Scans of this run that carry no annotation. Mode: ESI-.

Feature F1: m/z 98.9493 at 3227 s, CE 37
m/z (Th);Abund
82.9544;4.2
98.9493;100.0

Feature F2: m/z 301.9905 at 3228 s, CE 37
m/z (Th);Abund
102.0564;3.3
126.9054;100.0

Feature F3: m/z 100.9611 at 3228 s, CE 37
m/z (Th);Abund
84.9514;100.0

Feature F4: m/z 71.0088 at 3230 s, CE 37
m/z (Th);Abund
59.4355;100.0
63.8509;83.6
65.3552;79.3
68.4530;80.1

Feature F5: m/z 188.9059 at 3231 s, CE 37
m/z (Th);Abund
59.6511;88.0
62.1085;80.3
73.0830;100.0
83.7827;89.5
85.7210;79.2
94.5837;80.3
107.7988;91.0
130.2238;78.2
141.0265;89.8
179.0398;98.0

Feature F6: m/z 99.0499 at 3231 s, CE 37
m/z (Th);Abund
82.9544;100.0

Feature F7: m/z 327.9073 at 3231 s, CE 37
m/z (Th);Abund
126.9053;100.0

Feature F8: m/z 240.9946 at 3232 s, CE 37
m/z (Th);Abund
52.1623;10.9
53.0954;11.0
71.1410;76.9
75.0091;100.0
97.3895;19.1

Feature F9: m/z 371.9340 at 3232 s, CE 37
m/z (Th);Abund
126.9054;100.0

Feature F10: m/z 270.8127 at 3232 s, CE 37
m/z (Th);Abund
126.9054;100.0

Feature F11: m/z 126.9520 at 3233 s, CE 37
m/z (Th);Abund
126.9054;100.0
127.0484;0.9

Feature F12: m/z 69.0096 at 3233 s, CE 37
m/z (Th);Abund
62.4583;40.6
65.9502;36.8
69.0097;100.0

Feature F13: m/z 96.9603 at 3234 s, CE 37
m/z (Th);Abund
73.0907;4.9
79.9457;3.0
79.9574;3.2
96.9603;100.0

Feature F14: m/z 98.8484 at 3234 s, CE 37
m/z (Th);Abund
82.9545;100.0

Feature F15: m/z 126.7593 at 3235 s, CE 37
m/z (Th);Abund
126.9054;100.0

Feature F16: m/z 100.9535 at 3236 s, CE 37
m/z (Th);Abund
84.9515;100.0

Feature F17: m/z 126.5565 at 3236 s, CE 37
m/z (Th);Abund
126.9053;100.0

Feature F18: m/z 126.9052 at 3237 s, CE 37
m/z (Th);Abund
126.9054;100.0

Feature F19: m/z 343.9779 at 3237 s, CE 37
m/z (Th);Abund
71.3499;7.0
71.3539;14.0
98.9493;100.0
113.6469;3.2
119.4817;3.4
126.9048;4.3
245.5120;3.7

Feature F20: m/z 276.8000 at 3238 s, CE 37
m/z (Th);Abund
52.9363;8.4
126.9055;100.0
163.8327;8.9
276.8004;84.7

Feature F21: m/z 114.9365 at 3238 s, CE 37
m/z (Th);Abund
72.7074;3.5
75.8027;1.9
90.3115;2.1
114.9366;100.0

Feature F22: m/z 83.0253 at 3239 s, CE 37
m/z (Th);Abund
58.1495;3.3
61.7184;3.6
69.9277;3.2
71.2525;4.0
71.2559;17.2
76.0281;3.2
80.3965;3.2
83.0254;100.0

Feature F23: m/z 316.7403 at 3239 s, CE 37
m/z (Th);Abund
126.9053;21.6
141.1532;1.7
176.1899;2.0
310.0363;2.2
316.7407;100.0

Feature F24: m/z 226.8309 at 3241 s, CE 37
m/z (Th);Abund
71.6072;4.3
71.6107;3.1
99.9260;63.9
226.8310;100.0

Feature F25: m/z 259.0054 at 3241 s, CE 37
m/z (Th);Abund
54.9770;43.8
75.0090;100.0
82.9430;45.9
179.2001;42.9

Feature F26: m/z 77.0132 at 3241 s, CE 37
m/z (Th);Abund
60.3188;44.5
71.2281;43.7
77.0134;100.0

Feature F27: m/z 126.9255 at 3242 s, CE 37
m/z (Th);Abund
126.9053;100.0
127.0498;0.7

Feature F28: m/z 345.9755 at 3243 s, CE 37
m/z (Th);Abund
52.2516;9.0
59.5049;8.8
61.7620;9.1
62.3530;8.4
63.3593;8.5
71.3270;16.3
71.3306;34.1
75.0099;8.1
78.7393;9.4
96.3300;8.5
100.9464;100.0
125.4073;8.4
255.6999;9.1

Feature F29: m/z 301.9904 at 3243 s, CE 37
m/z (Th);Abund
72.4159;4.5
72.4193;4.4
91.5983;3.9
106.2244;3.9
126.9055;100.0
163.4585;4.2
204.2407;4.0
239.5601;4.9

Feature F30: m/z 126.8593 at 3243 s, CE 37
m/z (Th);Abund
126.9054;100.0
127.0494;0.8

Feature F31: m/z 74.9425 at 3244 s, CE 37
m/z (Th);Abund
72.9933;100.0

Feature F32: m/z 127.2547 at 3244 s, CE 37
m/z (Th);Abund
126.9055;100.0

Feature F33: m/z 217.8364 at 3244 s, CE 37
m/z (Th);Abund
51.9139;3.5
53.3443;3.6
56.6740;4.1
56.7975;3.3
59.3769;3.7
72.4154;8.3
79.5318;3.1
125.5405;3.5
126.9052;40.5
137.3340;3.1
217.8365;100.0

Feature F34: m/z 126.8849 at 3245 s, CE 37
m/z (Th);Abund
126.9053;100.0
127.0495;0.9

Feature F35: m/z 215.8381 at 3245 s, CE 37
m/z (Th);Abund
53.5128;1.9
60.1671;1.7
88.3126;1.7
126.9054;49.2
133.5598;1.5
134.4042;1.8
146.3005;1.5
215.8384;100.0

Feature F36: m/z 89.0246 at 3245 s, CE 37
m/z (Th);Abund
54.3688;81.7
54.4846;80.5
77.3556;93.7
89.0247;100.0

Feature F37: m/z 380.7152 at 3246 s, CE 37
m/z (Th);Abund
126.9053;100.0
380.7158;10.4

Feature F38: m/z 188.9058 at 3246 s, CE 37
m/z (Th);Abund
55.2869;10.2
57.1937;10.1
58.6687;9.6
62.7314;9.8
63.1497;10.2
74.9372;11.7
75.8693;10.6
128.3982;10.8
174.8905;100.0

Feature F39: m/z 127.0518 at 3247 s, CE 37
m/z (Th);Abund
126.9054;100.0

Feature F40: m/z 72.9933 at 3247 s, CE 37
m/z (Th);Abund
60.7743;13.7
72.9933;100.0

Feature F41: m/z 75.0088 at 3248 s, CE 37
m/z (Th);Abund
72.9933;6.0
75.0090;100.0

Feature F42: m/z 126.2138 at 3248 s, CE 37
m/z (Th);Abund
64.8585;15.0
70.9731;14.8
71.2429;100.0
73.6724;18.5
105.2030;22.0
126.2177;27.3

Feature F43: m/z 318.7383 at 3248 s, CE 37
m/z (Th);Abund
111.0547;4.7
126.9055;34.8
250.8264;5.0
318.7390;100.0

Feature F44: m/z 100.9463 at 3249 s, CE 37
m/z (Th);Abund
84.9514;4.0
100.9464;100.0

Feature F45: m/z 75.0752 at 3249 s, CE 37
m/z (Th);Abund
72.9933;100.0
75.0750;9.2

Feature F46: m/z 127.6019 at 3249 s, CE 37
m/z (Th);Abund
75.1908;100.0
85.3398;96.8
105.1458;84.9

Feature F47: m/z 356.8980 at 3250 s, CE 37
m/z (Th);Abund
126.9053;100.0

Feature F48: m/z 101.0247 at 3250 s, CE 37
m/z (Th);Abund
84.9514;100.0

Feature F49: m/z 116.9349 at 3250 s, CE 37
m/z (Th);Abund
50.0626;5.1
73.0296;27.9
106.1466;5.9
116.9351;100.0

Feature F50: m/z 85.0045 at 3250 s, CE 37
m/z (Th);Abund
54.7499;13.4
57.8660;15.0
63.5507;15.7
70.0678;13.3
72.5587;30.2
79.1025;14.4
85.0046;100.0

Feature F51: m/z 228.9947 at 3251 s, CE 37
m/z (Th);Abund
58.0298;100.0
80.3549;86.8
93.1324;76.7
93.8297;75.4
112.6439;76.3
146.7244;88.8

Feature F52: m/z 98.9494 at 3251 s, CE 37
m/z (Th);Abund
82.9544;4.3
98.9493;100.0

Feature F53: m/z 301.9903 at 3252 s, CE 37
m/z (Th);Abund
102.0564;3.8
126.9054;100.0

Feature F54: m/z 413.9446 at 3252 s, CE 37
m/z (Th);Abund
50.5154;3.5
53.6568;4.2
114.8459;4.0
126.9054;100.0
136.2836;4.0
182.7584;4.2
255.8277;4.4

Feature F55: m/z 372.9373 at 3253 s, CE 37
m/z (Th);Abund
70.8681;10.0
126.9054;100.0

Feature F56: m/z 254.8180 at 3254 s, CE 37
m/z (Th);Abund
72.1598;3.8
126.9054;100.0
254.8187;9.5

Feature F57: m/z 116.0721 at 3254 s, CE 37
m/z (Th);Abund
50.9148;75.6
65.1110;89.4
74.0249;100.0
81.7758;77.1

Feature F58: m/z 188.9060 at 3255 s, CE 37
m/z (Th);Abund
50.0306;64.2
51.7987;68.1
72.3411;100.0
81.9690;73.1
83.3959;77.4
93.6294;67.7
126.9054;87.5

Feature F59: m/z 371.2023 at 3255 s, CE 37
m/z (Th);Abund
89.8858;5.8
126.9054;100.0
177.2235;5.8
240.7808;6.3
317.2239;7.2
344.7051;7.4

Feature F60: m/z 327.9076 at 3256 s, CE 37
m/z (Th);Abund
126.9055;100.0

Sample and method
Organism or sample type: Mus musculus
Acquired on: Thermo Q Exactive Plus Orbitrap
Study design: Primary hepatocytes from GLS2 knockout and wild-type mice were compared after a glutamine-free period and 60 min of glutamine resupply. The aim was to find metabolite features altered by GLS2 loss and to test a retention time prediction model for identifying them.
Preparation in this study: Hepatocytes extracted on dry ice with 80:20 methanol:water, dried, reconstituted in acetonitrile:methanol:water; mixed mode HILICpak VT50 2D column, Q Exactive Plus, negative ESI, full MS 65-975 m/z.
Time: 60 min after glutamine
Material: primary hepatocytes
Treatment: 5 mM glutamine resupply after glutamine-free medium
Genotype: wild type
Data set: GLS2KO vs WT mouse hepatocytes
Repository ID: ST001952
